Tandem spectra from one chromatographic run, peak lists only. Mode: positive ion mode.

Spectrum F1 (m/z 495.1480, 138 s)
• 87.096: 6
• 95.024: 3
• 149.076: 3
• 281.027: 4
• 287.148: 4
• 289.071: 3
• 300.149: 3
• 358.212: 3
• 375.128: 3
• 375.194: 5
• 381.092: 4
• 408.192: 3
• 469.848: 4
• 477.279: 4
• 477.669: 4
• 493.171: 18
• 493.306: 5
• 495.146: 100

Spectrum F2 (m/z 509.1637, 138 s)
• 165.105: 5
• 171.108: 8
• 226.993: 6
• 230.983: 7
• 237.081: 6
• 247.112: 7
• 287.146: 5
• 299.047: 5
• 323.106: 6
• 350.180: 5
• 369.159: 8
• 429.169: 11
• 436.954: 6
• 461.347: 7
• 462.987: 7
• 477.042: 6
• 495.232: 7
• 509.158: 100

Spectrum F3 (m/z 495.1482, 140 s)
• 129.052: 5
• 183.078: 25
• 183.136: 6
• 239.086: 5
• 246.117: 6
• 253.170: 8
• 260.092: 7
• 274.951: 8
• 279.136: 5
• 289.078: 5
• 317.822: 6
• 323.021: 5
• 329.215: 6
• 339.248: 6
• 376.199: 6
• 389.254: 6
• 436.915: 5
• 495.147: 100

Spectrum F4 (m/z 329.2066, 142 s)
• 87.044: 2
• 89.060: 92
• 90.063: 6
• 107.071: 3
• 133.086: 100
• 134.089: 13
• 177.112: 41
• 178.114: 5
• 195.124: 3
• 221.137: 7
• 239.147: 5
• 283.174: 7
• 284.173: 2
• 327.201: 99
• 329.207: 4

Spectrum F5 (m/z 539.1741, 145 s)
• 86.098: 4
• 131.010: 5
• 157.088: 5
• 179.137: 6
• 212.141: 5
• 250.137: 5
• 280.169: 5
• 281.167: 6
• 282.103: 5
• 342.037: 6
• 416.053: 5
• 419.221: 15
• 420.231: 5
• 439.251: 5
• 477.159: 5
• 537.257: 10
• 537.372: 5
• 539.178: 100

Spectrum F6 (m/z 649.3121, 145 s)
• 142.120: 9
• 167.102: 9
• 183.013: 8
• 204.084: 9
• 235.123: 11
• 245.078: 8
• 248.971: 9
• 271.124: 9
• 368.076: 10
• 385.197: 10
• 446.014: 11
• 446.513: 10
• 477.193: 13
• 478.684: 10
• 507.209: 12
• 517.132: 9
• 603.302: 10
• 649.310: 100

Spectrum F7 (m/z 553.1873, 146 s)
• 84.079: 10
• 89.062: 8
• 124.036: 7
• 235.099: 9
• 281.098: 8
• 283.094: 8
• 321.054: 11
• 338.100: 10
• 339.042: 11
• 365.111: 11
• 392.112: 9
• 437.236: 8
• 459.219: 8
• 508.687: 8
• 508.999: 8
• 535.417: 8
• 551.270: 9
• 553.195: 100

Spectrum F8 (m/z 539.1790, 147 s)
• 89.058: 8
• 110.108: 8
• 178.969: 7
• 191.069: 9
• 206.023: 8
• 220.096: 7
• 259.171: 8
• 285.129: 8
• 329.239: 7
• 341.157: 8
• 419.226: 36
• 438.248: 8
• 439.239: 9
• 475.244: 11
• 506.207: 8
• 523.244: 11
• 537.194: 13
• 539.174: 100

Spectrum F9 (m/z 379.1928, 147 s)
• 83.049: 9
• 141.065: 11
• 151.016: 10
• 204.070: 13
• 208.079: 9
• 243.091: 16
• 281.113: 10
• 283.190: 9
• 289.038: 9
• 291.133: 10
• 320.141: 15
• 321.124: 10
• 332.116: 9
• 348.173: 12
• 362.177: 11
• 377.142: 100
• 377.210: 21
• 379.198: 98

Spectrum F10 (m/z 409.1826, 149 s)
• 89.061: 1
• 92.964: 1
• 120.075: 1
• 136.067: 1
• 165.998: 1
• 173.100: 1
• 198.112: 1
• 227.110: 1
• 230.123: 1
• 247.144: 1
• 261.149: 1
• 292.143: 1
• 327.012: 1
• 349.092: 1
• 349.182: 2
• 407.143: 4
• 407.190: 25
• 409.184: 100

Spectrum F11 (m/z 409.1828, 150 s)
• 349.182: 12
• 407.188: 100
• 409.186: 20

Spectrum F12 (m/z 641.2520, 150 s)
• 89.060: 23
• 133.086: 21
• 156.011: 12
• 177.112: 10
• 271.031: 19
• 272.035: 3
• 273.031: 2
• 327.201: 3
• 371.227: 100
• 372.231: 14

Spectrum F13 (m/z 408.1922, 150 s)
• 349.183: 64
• 350.188: 10
• 408.191: 100

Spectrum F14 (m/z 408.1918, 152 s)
• 349.183: 58
• 350.185: 10
• 408.192: 100

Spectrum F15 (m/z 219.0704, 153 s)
• 119.037: 8
• 126.047: 13
• 133.015: 7
• 133.035: 14
• 139.053: 27
• 142.038: 9
• 148.060: 13
• 155.045: 9
• 159.040: 11
• 161.064: 32
• 168.054: 53
• 177.059: 26
• 181.056: 9
• 190.067: 45
• 197.013: 9
• 200.033: 9
• 207.042: 9
• 219.072: 100

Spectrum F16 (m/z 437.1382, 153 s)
• 120.080: 3
• 141.070: 3
• 157.135: 4
• 159.047: 3
• 177.044: 4
• 187.149: 3
• 189.043: 4
• 203.057: 3
• 212.112: 5
• 225.070: 3
• 244.140: 3
• 309.000: 4
• 312.894: 4
• 357.153: 4
• 365.962: 4
• 379.127: 12
• 435.219: 19
• 437.138: 100

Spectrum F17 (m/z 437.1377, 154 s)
• 87.043: 7
• 165.070: 6
• 169.054: 8
• 173.070: 6
• 198.091: 6
• 264.124: 6
• 295.176: 7
• 320.138: 7
• 349.181: 12
• 350.062: 7
• 361.150: 9
• 379.122: 11
• 379.879: 7
• 390.189: 6
• 402.189: 7
• 434.239: 7
• 435.223: 58
• 437.138: 100

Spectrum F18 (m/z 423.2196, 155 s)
• 305.155: 5
• 363.163: 16
• 364.165: 2
• 421.169: 100
• 423.223: 14

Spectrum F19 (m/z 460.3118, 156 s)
• 84.959: 3
• 89.061: 14
• 107.091: 3
• 133.083: 14
• 156.048: 3
• 175.129: 3
• 177.113: 3
• 217.277: 4
• 243.141: 4
• 265.168: 3
• 275.133: 3
• 283.159: 3
• 325.082: 3
• 415.252: 38
• 416.254: 6
• 440.218: 3
• 458.272: 4
• 460.312: 100

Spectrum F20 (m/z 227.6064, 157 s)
• 86.097: 4
• 89.059: 7
• 100.991: 8
• 139.052: 7
• 145.016: 16
• 148.056: 8
• 161.064: 28
• 163.027: 16
• 174.076: 6
• 177.047: 6
• 181.038: 8
• 183.078: 46
• 189.042: 15
• 196.083: 12
• 205.091: 100
• 206.095: 4
• 207.054: 55
• 225.066: 6

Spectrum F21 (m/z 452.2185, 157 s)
• 393.209: 57
• 394.214: 11
• 452.219: 100

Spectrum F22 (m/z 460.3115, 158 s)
• 110.080: 4
• 133.088: 12
• 177.111: 5
• 193.065: 4
• 200.076: 3
• 221.130: 3
• 243.136: 3
• 249.156: 4
• 292.169: 3
• 360.138: 3
• 371.226: 3
• 391.209: 3
• 397.236: 4
• 415.256: 61
• 416.260: 11
• 443.222: 5
• 457.240: 3
• 460.309: 100

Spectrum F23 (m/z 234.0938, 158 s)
• 126.045: 7
• 139.052: 9
• 145.017: 4
• 146.042: 4
• 147.039: 7
• 148.057: 13
• 152.057: 4
• 161.065: 13
• 168.057: 4
• 174.073: 6
• 177.050: 4
• 183.078: 20
• 189.041: 3
• 196.089: 3
• 205.091: 11
• 207.057: 8
• 212.084: 4
• 234.094: 100

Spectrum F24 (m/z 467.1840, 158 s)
• 349.180: 7
• 407.189: 18
• 408.191: 3
• 465.194: 100
• 467.187: 39

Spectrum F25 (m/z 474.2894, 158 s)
• 89.061: 33
• 133.085: 12
• 149.038: 12
• 171.063: 7
• 177.110: 15
• 193.037: 7
• 196.068: 7
• 197.112: 7
• 217.152: 6
• 227.106: 7
• 239.083: 9
• 284.126: 7
• 415.252: 21
• 427.161: 7
• 429.236: 40
• 436.099: 7
• 453.188: 13
• 474.292: 100

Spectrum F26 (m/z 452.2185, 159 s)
• 393.209: 67
• 394.214: 11
• 452.219: 100

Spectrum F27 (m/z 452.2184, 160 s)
• 393.208: 52
• 394.213: 11
• 452.218: 100

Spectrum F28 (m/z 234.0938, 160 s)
• 110.150: 5
• 126.045: 10
• 145.002: 8
• 152.055: 14
• 159.048: 5
• 161.065: 37
• 165.097: 9
• 174.072: 8
• 177.055: 15
• 183.079: 8
• 187.038: 8
• 203.080: 11
• 205.091: 14
• 207.055: 7
• 209.949: 7
• 234.094: 100

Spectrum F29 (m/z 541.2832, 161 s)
• 99.047: 6
• 134.093: 5
• 164.111: 6
• 189.042: 15
• 203.112: 7
• 227.033: 6
• 292.102: 7
• 305.107: 6
• 321.150: 7
• 425.194: 6
• 452.484: 6
• 497.235: 17
• 501.001: 7
• 523.276: 26
• 538.276: 7
• 538.951: 6
• 539.263: 47
• 541.284: 100

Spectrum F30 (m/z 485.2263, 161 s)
• 180.102: 2
• 423.221: 5
• 429.172: 10
• 430.173: 4
• 467.220: 3
• 481.265: 2
• 482.173: 2
• 482.265: 100
• 483.267: 29

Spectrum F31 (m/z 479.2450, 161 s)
• 87.045: 3
• 89.059: 54
• 90.062: 3
• 133.085: 56
• 134.089: 5
• 177.111: 25
• 178.114: 3
• 221.139: 9
• 265.163: 5
• 327.199: 2
• 371.228: 3
• 415.256: 3
• 459.280: 100
• 460.283: 36
• 461.284: 7
• 476.307: 55
• 477.311: 22
• 479.243: 3

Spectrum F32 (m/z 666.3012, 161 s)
• 114.060: 10
• 141.052: 8
• 195.079: 9
• 279.103: 8
• 299.030: 9
• 383.231: 9
• 415.239: 9
• 423.099: 8
• 452.312: 9
• 503.312: 14
• 555.145: 8
• 569.312: 100
• 570.315: 39
• 592.112: 9
• 600.326: 8
• 629.138: 13
• 663.294: 15
• 664.335: 9

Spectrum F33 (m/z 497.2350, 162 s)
• 132.086: 1
• 133.086: 1
• 182.083: 1
• 193.094: 1
• 199.086: 1
• 249.122: 1
• 265.060: 1
• 278.166: 1
• 284.186: 1
• 310.257: 1
• 328.207: 1
• 355.068: 1
• 401.050: 1
• 453.194: 1
• 453.246: 1
• 492.831: 1
• 495.243: 17
• 497.235: 100

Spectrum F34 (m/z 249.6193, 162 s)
• 139.053: 6
• 145.017: 24
• 148.056: 10
• 161.066: 39
• 163.027: 32
• 171.035: 8
• 174.070: 12
• 181.036: 12
• 183.078: 40
• 184.063: 5
• 189.045: 12
• 196.086: 12
• 205.041: 7
• 205.090: 40
• 207.055: 45
• 225.065: 6
• 227.105: 100
• 233.069: 34

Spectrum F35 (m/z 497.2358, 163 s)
• 437.235: 10
• 438.236: 4
• 495.241: 100
• 497.237: 48

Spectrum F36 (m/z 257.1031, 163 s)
• 116.957: 10
• 117.041: 8
• 127.025: 8
• 138.034: 22
• 147.040: 58
• 155.045: 12
• 159.862: 10
• 160.046: 16
• 179.000: 13
• 182.058: 11
• 203.994: 8
• 204.074: 21
• 205.014: 14
• 205.069: 8
• 231.037: 10
• 235.094: 15
• 249.044: 19
• 257.101: 100

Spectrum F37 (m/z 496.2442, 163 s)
• 437.235: 58
• 438.238: 10
• 496.244: 100

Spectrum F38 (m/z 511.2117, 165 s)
• 393.210: 5
• 451.215: 14
• 452.218: 3
• 509.220: 100
• 511.214: 26

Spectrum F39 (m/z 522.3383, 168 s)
• 87.044: 3
• 89.060: 48
• 90.063: 2
• 131.071: 3
• 133.086: 47
• 134.090: 3
• 177.112: 21
• 221.138: 6
• 265.163: 4
• 271.131: 4
• 309.190: 3
• 415.252: 2
• 459.277: 3
• 503.306: 100
• 504.309: 23
• 505.312: 4
• 520.333: 92
• 522.339: 5

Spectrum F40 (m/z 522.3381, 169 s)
• 87.044: 3
• 89.060: 42
• 133.086: 47
• 134.089: 3
• 177.112: 23
• 178.114: 2
• 221.138: 7
• 265.164: 4
• 271.129: 3
• 309.192: 3
• 353.216: 2
• 459.281: 3
• 503.306: 100
• 504.310: 22
• 505.310: 6
• 520.333: 94
• 522.339: 5

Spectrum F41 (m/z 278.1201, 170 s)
• 139.052: 6
• 145.019: 7
• 146.039: 14
• 152.065: 6
• 159.051: 9
• 161.065: 17
• 168.056: 14
• 174.079: 7
• 181.062: 10
• 183.078: 15
• 189.043: 13
• 203.067: 6
• 205.091: 12
• 207.054: 7
• 227.099: 13
• 249.120: 17
• 251.079: 15
• 278.119: 100

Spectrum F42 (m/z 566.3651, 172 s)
• 87.044: 3
• 89.060: 33
• 133.086: 35
• 134.089: 2
• 177.112: 16
• 221.138: 5
• 265.164: 2
• 293.145: 2
• 547.333: 67
• 548.336: 15
• 549.339: 4
• 564.359: 100
• 566.364: 5

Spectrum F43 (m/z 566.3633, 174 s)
• 87.044: 4
• 89.060: 37
• 133.086: 36
• 134.089: 3
• 177.112: 16
• 221.138: 4
• 265.165: 2
• 547.333: 63
• 548.335: 16
• 549.339: 3
• 564.359: 100
• 566.366: 6

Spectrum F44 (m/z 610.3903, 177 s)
• 87.044: 4
• 89.060: 29
• 133.086: 31
• 134.089: 2
• 177.112: 12
• 221.139: 4
• 591.358: 43
• 592.362: 12
• 593.367: 3
• 608.385: 100
• 610.392: 7

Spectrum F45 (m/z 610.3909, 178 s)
• 87.045: 4
• 89.060: 29
• 133.086: 29
• 134.089: 2
• 177.112: 12
• 221.138: 3
• 591.359: 45
• 592.362: 12
• 593.365: 3
• 608.385: 100
• 610.390: 8

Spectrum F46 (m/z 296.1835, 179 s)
• 80.055: 32
• 85.027: 5
• 87.043: 7
• 89.060: 100
• 90.062: 5
• 97.989: 5
• 102.066: 9
• 115.078: 4
• 124.080: 37
• 125.085: 5
• 133.087: 78
• 134.089: 9
• 142.093: 4
• 146.093: 8
• 155.097: 14
• 177.114: 25
• 214.089: 8
• 221.133: 7

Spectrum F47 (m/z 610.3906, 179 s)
• 87.044: 3
• 89.060: 26
• 133.086: 27
• 134.089: 2
• 177.112: 11
• 221.137: 3
• 591.359: 43
• 592.361: 12
• 593.368: 2
• 608.385: 100
• 610.390: 6

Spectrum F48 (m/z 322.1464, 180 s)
• 89.060: 10
• 136.078: 11
• 139.050: 8
• 146.039: 15
• 159.049: 14
• 163.027: 9
• 164.070: 17
• 168.056: 17
• 174.072: 10
• 181.068: 11
• 183.076: 9
• 218.100: 10
• 233.071: 13
• 251.078: 10
• 262.129: 8
• 271.130: 12
• 277.099: 13
• 322.148: 100

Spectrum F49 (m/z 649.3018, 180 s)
• 87.044: 5
• 89.061: 9
• 90.063: 3
• 131.069: 7
• 133.085: 17
• 135.104: 4
• 161.117: 3
• 177.110: 7
• 179.067: 3
• 201.164: 4
• 283.114: 4
• 292.105: 4
• 338.134: 3
• 444.277: 3
• 502.335: 4
• 635.385: 17
• 636.406: 4
• 649.300: 100

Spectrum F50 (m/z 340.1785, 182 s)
• 89.060: 3
• 90.063: 1
• 133.087: 1
• 154.082: 1
• 177.112: 1
• 181.039: 1
• 210.108: 1
• 221.140: 1
• 263.126: 1
• 277.036: 1
• 278.102: 1
• 315.660: 1
• 329.190: 1
• 337.175: 1
• 337.672: 3
• 338.172: 4
• 338.671: 1
• 340.179: 100

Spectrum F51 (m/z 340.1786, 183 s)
• 87.046: 1
• 89.059: 6
• 130.060: 1
• 133.081: 2
• 144.079: 1
• 159.052: 1
• 160.064: 1
• 166.086: 2
• 167.091: 1
• 174.042: 1
• 182.084: 1
• 193.060: 1
• 316.150: 1
• 335.119: 1
• 337.674: 2
• 338.170: 3
• 338.672: 3
• 340.178: 100

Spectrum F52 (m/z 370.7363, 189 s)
• 80.055: 10
• 89.060: 100
• 90.062: 4
• 102.068: 15
• 124.082: 15
• 133.086: 99
• 134.090: 6
• 144.077: 10
• 155.100: 21
• 166.091: 6
• 177.112: 45
• 188.104: 10
• 199.125: 18
• 221.139: 18
• 243.155: 9
• 362.219: 10
• 362.725: 5
• 369.181: 12

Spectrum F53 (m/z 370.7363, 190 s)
• 80.055: 7
• 87.045: 5
• 89.060: 100
• 102.068: 6
• 103.039: 4
• 124.080: 11
• 133.086: 83
• 144.078: 9
• 155.099: 14
• 166.091: 11
• 177.111: 41
• 188.104: 6
• 199.126: 14
• 221.138: 21
• 243.151: 9
• 265.169: 8
• 362.227: 10
• 369.183: 8

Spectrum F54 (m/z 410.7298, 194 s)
• 87.043: 28
• 89.059: 95
• 103.040: 54
• 133.085: 100
• 147.068: 27
• 151.066: 33
• 166.090: 41
• 173.083: 67
• 177.113: 69
• 188.101: 65
• 195.092: 73
• 217.104: 24
• 235.120: 28
• 239.123: 45
• 243.156: 41
• 254.146: 30
• 313.145: 22
• 402.217: 47

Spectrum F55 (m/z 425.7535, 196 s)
• 87.043: 12
• 89.060: 100
• 133.086: 97
• 144.078: 27
• 155.098: 8
• 166.091: 36
• 177.113: 40
• 188.103: 44
• 210.116: 35
• 221.139: 24
• 232.130: 33
• 254.144: 20
• 276.157: 12
• 406.250: 16
• 407.250: 8
• 414.765: 10
• 417.240: 60
• 417.743: 26

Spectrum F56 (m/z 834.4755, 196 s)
• 89.060: 3
• 90.062: 1
• 133.083: 2
• 419.135: 1
• 638.399: 2
• 830.516: 3
• 831.534: 3
• 832.526: 2
• 834.477: 100

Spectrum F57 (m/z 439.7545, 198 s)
• 80.055: 6
• 87.045: 14
• 89.060: 100
• 131.069: 6
• 133.086: 76
• 134.087: 9
• 144.078: 37
• 155.099: 7
• 166.091: 47
• 177.112: 43
• 178.118: 8
• 188.103: 38
• 199.126: 9
• 210.116: 24
• 221.141: 10
• 232.126: 8
• 428.762: 8
• 437.236: 9

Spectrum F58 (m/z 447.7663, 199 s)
• 89.059: 98
• 103.041: 15
• 131.069: 12
• 133.086: 100
• 144.077: 35
• 166.090: 25
• 177.113: 34
• 188.102: 39
• 210.119: 27
• 221.138: 25
• 232.131: 25
• 276.155: 17
• 428.261: 21
• 428.766: 12
• 436.776: 19
• 437.272: 13
• 439.258: 69
• 439.754: 20

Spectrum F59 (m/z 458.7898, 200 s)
• 89.059: 100
• 124.082: 7
• 131.070: 5
• 133.085: 94
• 144.077: 14
• 155.099: 9
• 166.092: 26
• 175.095: 7
• 177.113: 48
• 188.105: 7
• 199.126: 19
• 210.113: 7
• 221.138: 33
• 243.152: 7
• 265.164: 15
• 450.274: 11
• 457.236: 62
• 458.788: 6

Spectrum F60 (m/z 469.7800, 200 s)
• 89.060: 100
• 90.061: 13
• 133.085: 98
• 144.077: 26
• 155.099: 16
• 166.090: 23
• 177.112: 59
• 188.104: 40
• 210.115: 14
• 221.140: 23
• 232.130: 43
• 276.153: 10
• 450.277: 21
• 450.775: 12
• 458.786: 32
• 461.264: 74
• 461.772: 14
• 462.266: 14

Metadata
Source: Homo sapiens
Instrument: maXis impact HD
Preparation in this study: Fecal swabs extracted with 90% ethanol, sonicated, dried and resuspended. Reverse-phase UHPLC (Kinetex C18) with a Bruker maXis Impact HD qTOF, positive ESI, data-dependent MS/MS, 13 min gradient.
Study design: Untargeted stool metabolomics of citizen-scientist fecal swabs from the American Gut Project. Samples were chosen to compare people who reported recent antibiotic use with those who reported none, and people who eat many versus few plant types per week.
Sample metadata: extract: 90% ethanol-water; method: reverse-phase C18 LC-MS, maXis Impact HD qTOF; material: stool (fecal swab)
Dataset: American Gut Phase 1 - Metabolomics
Tags: human, stool, fecal, metabolome
